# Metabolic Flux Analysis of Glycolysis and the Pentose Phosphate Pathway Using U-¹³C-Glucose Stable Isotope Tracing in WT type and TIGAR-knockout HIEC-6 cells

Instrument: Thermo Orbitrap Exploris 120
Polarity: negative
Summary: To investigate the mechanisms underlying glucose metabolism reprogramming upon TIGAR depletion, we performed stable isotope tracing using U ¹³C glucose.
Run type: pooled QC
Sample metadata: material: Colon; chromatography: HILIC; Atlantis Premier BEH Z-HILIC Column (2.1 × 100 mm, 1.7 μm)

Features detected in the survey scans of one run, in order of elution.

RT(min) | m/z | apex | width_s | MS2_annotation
4.30 | 1009.4706 | 1.9e5 | 7 |
4.30 | 918.9792 | 1.8e5 | 12 |
4.31 | 885.9635 | 2.2e5 | 8 |
4.32 | 1008.9698 | 6.3e5 | 11 |
4.32 | 873.9838 | 4.1e5 | 7 |
4.32 | 791.9817 | 4.0e5 | 7 |
4.32 | 750.9816 | 2.2e5 | 5 |
4.32 | 400.9795 | 2.0e5 | 9 |
4.33 | 926.9660 | 5.4e5 | 12 |
4.33 | 844.9629 | 3.2e5 | 11 |
4.35 | 738.0593 | 7.9e5 | 5 |
4.35 | 820.0624 | 7.2e5 | 5 |
4.35 | 656.0566 | 6.9e5 | 5 |
4.35 | 902.0647 | 4.7e5 | 5 |
4.35 | 984.0685 | 2.9e5 | 5 |
4.36 | 492.0506 | 6.0e5 | 5 |
4.36 | 860.9945 | 2.5e5 | 13 |
4.37 | 574.0537 | 6.6e5 | 5 |
4.37 | 410.0477 | 3.2e5 | 4 |
4.37 | 833.9540 | 2.6e5 | 13 |
4.38 | 696.9888 | 2.1e5 | 11 |
4.41 | 778.9909 | 2.3e5 | 10 |
4.41 | 751.9527 | 2.1e5 | 11 |
4.45 | 754.0099 | 3.3e5 | 2 |
4.45 | 836.0132 | 2.6e5 | 2 |
4.45 | 918.0162 | 1.9e5 | 2 |
4.46 | 566.0429 | 3.8e5 | 2 |
4.46 | 402.0368 | 3.5e5 | 2 |
4.46 | 648.0460 | 3.5e5 | 3 |
4.46 | 672.0071 | 3.2e5 | 2 |
4.46 | 484.0398 | 2.9e5 | 2 |
4.46 | 769.0212 | 2.6e5 | 2 |
4.46 | 730.0489 | 1.9e5 | 2 |
4.46 | 851.0236 | 1.9e5 | 2 |
4.47 | 663.0570 | 2.8e5 | 2 |
4.47 | 581.0539 | 2.7e5 | 2 |
4.47 | 687.0184 | 2.2e5 | 2 |
4.47 | 784.0328 | 2.1e5 | 2 |
4.47 | 499.0509 | 1.9e5 | 2 |
4.47 | 417.0477 | 1.8e5 | 2 |
4.48 | 487.1778 | 6.7e5 | 2 |
4.48 | 428.0637 | 1.9e5 | 2 |
4.50 | 477.1190 | 3.0e5 | 4 |
4.51 | 481.1636 | 2.2e6 | 2 |
4.51 | 649.2145 | 1.8e6 | 2 |
4.51 | 817.2653 | 1.8e6 | 2 |
4.51 | 985.3158 | 1.3e6 | 2 |
4.51 | 731.2175 | 1.2e6 | 2 |
4.51 | 563.1667 | 9.4e5 | 3 |
4.51 | 899.2681 | 9.0e5 | 2 |
4.51 | 494.1175 | 4.4e5 | 2 |
4.51 | 981.2710 | 3.5e5 | 3 |
4.51 | 671.1964 | 2.7e5 | 3 |
4.51 | 493.1190 | 2.5e5 | 2 |
4.51 | 839.2469 | 2.4e5 | 2 |
4.51 | 998.2717 | 2.2e5 | 2 |
4.51 | 395.1158 | 2.1e5 | 4 |
4.51 | 830.2216 | 2.0e5 | 2 |
4.51 | 661.1712 | 2.0e5 | 2 |
4.51 | 662.1700 | 1.9e5 | 2 |
4.51 | 707.1727 | 1.8e5 | 2 |
4.51 | 645.1697 | 6.1e5 | 4 |
4.51 | 813.2205 | 5.1e5 | 3 |
4.51 | 503.1455 | 2.8e5 | 3 |
4.51 | 753.1992 | 2.4e5 | 3 |
4.52 | 727.1727 | 3.8e5 | 4 |
4.52 | 585.1486 | 2.8e5 | 4 |
4.52 | 895.2232 | 2.3e5 | 4 |
4.53 | 499.1007 | 3.1e5 | 4 |
4.53 | 559.1219 | 3.1e5 | 4 |
4.53 | 667.1517 | 2.3e5 | 4 |
4.53 | 809.1755 | 2.2e5 | 4 |
4.54 | 641.1249 | 2.6e5 | 5 |
4.54 | 581.1038 | 2.4e5 | 3 |
4.54 | 723.1275 | 2.0e5 | 3 |
4.54 | 663.1070 | 1.9e5 | 3 |
4.55 | 413.0528 | 3.8e5 | 3 |
4.55 | 495.0559 | 2.9e5 | 3 |
4.55 | 555.0774 | 1.8e5 | 3 |
4.55 | 577.0589 | 2.7e5 | 3 | C15H23N4O16P2-
4.57 | 481.9826 | 2.9e5 | 4 |
4.57 | 551.0322 | 2.8e5 | 4 |
4.57 | 469.0290 | 2.5e5 | 4 |
4.57 | 633.0350 | 2.4e5 | 4 |
4.57 | 656.9955 | 2.2e5 | 4 |
4.60 | 481.0078 | 2.6e5 | 4 |
4.60 | 563.0114 | 2.4e5 | 4 |
4.61 | 402.1643 | 3.6e5 | 3 |
4.61 | 399.0049 | 2.1e5 | 4 |
4.61 | 562.1260 | 2.0e5 | 4 |
4.61 | 644.1287 | 1.8e5 | 4 |
4.61 | 1007.1946 | 1.8e5 | 4 |
4.61 | 737.2250 | 9.9e5 | 3 |
4.61 | 912.3241 | 6.6e5 | 3 |
4.61 | 655.2222 | 6.5e5 | 3 | C23H39ClF3N4O12-
4.61 | 830.3215 | 5.7e5 | 3 |
4.61 | 573.2191 | 5.5e5 | 3 |
4.61 | 819.2279 | 4.9e5 | 3 |
4.61 | 994.3271 | 4.7e5 | 3 |
4.61 | 398.1194 | 3.9e5 | 3 |
4.61 | 656.1075 | 2.9e5 | 3 |
4.61 | 901.2308 | 2.8e5 | 3 |
4.61 | 738.1105 | 2.0e5 | 3 |
4.61 | 852.3031 | 1.9e5 | 3 |
4.61 | 480.1229 | 1.8e5 | 3 |
4.61 | 574.1045 | 1.8e5 | 3 |
4.66 | 446.1512 | 1.8e5 | 4 |
4.74 | 484.0900 | 2.9e5 | 4 |
4.74 | 566.0929 | 1.7e5 | 5 |
4.75 | 402.0869 | 1.7e5 | 4 |
4.76 | 455.1869 | 1.1e7 | 3 |
4.76 | 489.1246 | 2.8e6 | 2 |
4.76 | 694.2749 | 6.7e5 | 2 |
4.76 | 537.1900 | 5.3e5 | 3 |
4.76 | 856.3270 | 4.3e5 | 2 |
4.76 | 619.1932 | 3.8e5 | 3 |
4.76 | 776.2776 | 2.8e5 | 2 |
4.76 | 933.3626 | 2.7e5 | 2 |
4.76 | 701.1958 | 2.6e5 | 3 |
4.76 | 858.2807 | 1.9e5 | 3 |
4.76 | 617.2396 | 1.3e6 | 2 |
4.76 | 651.1773 | 9.0e5 | 2 |
4.76 | 699.2426 | 3.0e5 | 3 |
4.76 | 478.0766 | 3.0e5 | 2 |
4.76 | 781.2456 | 2.3e5 | 3 |
4.76 | 779.2919 | 2.1e5 | 2 |
4.77 | 460.1546 | 9.0e5 | 3 |
4.77 | 542.1580 | 2.1e5 | 3 |
4.78 | 558.2149 | 3.4e5 | 4 |
4.88 | 480.9848 | 1.9e5 | 16 |
4.89 | 481.9829 | 3.2e5 | 15 |
5.05 | 451.0865 | 1.6e6 | 2 |
5.05 | 759.2443 | 3.7e5 | 2 |
5.05 | 688.1244 | 3.1e5 | 2 |
5.05 | 615.0928 | 2.2e5 | 2 |
5.05 | 533.0900 | 2.2e5 | 2 |
5.05 | 556.1646 | 2.0e5 | 3 |
5.24 | 664.1181 | 4.8e5 | 3 |
5.29 | 562.0359 | 9.6e5 | 2 |
5.29 | 684.0833 | 6.5e5 | 2 |
5.29 | 644.0392 | 4.2e5 | 2 |
5.29 | 744.1042 | 2.6e5 | 2 |
5.29 | 724.0762 | 2.3e5 | 2 |
5.29 | 806.0792 | 1.9e5 | 2 |
5.29 | 719.0197 | 1.8e5 | 2 |
5.29 | 706.0655 | 1.8e5 | 2 |
5.30 | 540.0537 | 8.7e6 | 3 |
5.30 | 662.1014 | 2.2e6 | 3 |
5.31 | 831.1357 | 1.3e6 | 2 |
5.31 | 853.1177 | 8.3e5 | 2 |
5.31 | 1022.1513 | 5.3e5 | 2 |
5.31 | 866.0724 | 3.2e5 | 2 |
5.31 | 1035.1071 | 3.0e5 | 2 |
5.31 | 865.0737 | 2.4e5 | 2 |
5.31 | 1044.1343 | 2.4e5 | 2 |
5.31 | 809.1563 | 2.0e5 | 2 |
5.31 | 1034.1090 | 2.0e5 | 2 |
5.33 | 541.0337 | 7.8e5 | 3 |
5.33 | 563.0155 | 7.2e5 | 3 |
5.33 | 562.0165 | 5.0e5 | 3 |
5.33 | 745.0042 | 3.0e5 | 3 |
5.33 | 506.0853 | 2.8e5 | 3 |
5.33 | 744.0058 | 2.8e5 | 3 |
5.33 | 766.9860 | 2.7e5 | 3 |
5.33 | 765.9873 | 2.5e5 | 2 |
5.33 | 936.0201 | 2.4e5 | 3 |
5.33 | 575.9691 | 2.3e5 | 3 |
5.33 | 574.9711 | 2.2e5 | 3 |
5.33 | 935.0212 | 2.2e5 | 3 |
5.33 | 552.9893 | 2.0e5 | 2 |
5.34 | 528.0814 | 7.2e5 | 3 |
5.34 | 550.0615 | 5.2e5 | 3 |
5.34 | 732.0493 | 5.0e5 | 3 |
5.34 | 540.0351 | 3.9e5 | 2 |
5.34 | 731.0504 | 3.4e5 | 3 |
5.34 | 754.0320 | 3.3e5 | 3 |
5.34 | 719.0956 | 3.2e5 | 3 |
5.34 | 753.0333 | 2.5e5 | 3 |
5.34 | 923.0650 | 2.5e5 | 3 |
5.34 | 922.0672 | 1.8e5 | 3 |
5.34 | 430.0014 | 1.8e5 | 2 |
5.34 | 741.0782 | 1.7e5 | 3 |
5.36 | 426.1615 | 2.1e5 | 3 |
5.48 | 481.9829 | 1.7e5 | 10 |
5.55 | 480.1831 | 4.8e5 | 3 |
5.56 | 628.0555 | 6.3e6 | 3 |
5.56 | 650.0374 | 1.2e6 | 3 |
5.56 | 662.9920 | 7.2e5 | 3 |
5.56 | 732.0409 | 5.3e5 | 3 |
5.56 | 710.0583 | 5.3e5 | 3 |
5.56 | 661.9933 | 5.3e5 | 3 |
5.56 | 744.9945 | 4.7e5 | 3 |
5.56 | 634.5330 | 3.9e5 | 2 |
5.56 | 639.0467 | 3.2e5 | 2 |
5.56 | 494.0469 | 3.1e5 | 2 |
5.56 | 726.0315 | 3.0e5 | 3 |
5.56 | 645.5233 | 2.8e5 | 2 |
5.56 | 743.9958 | 2.8e5 | 3 |
5.56 | 748.0164 | 2.5e5 | 3 |
5.56 | 727.9805 | 2.2e5 | 3 |
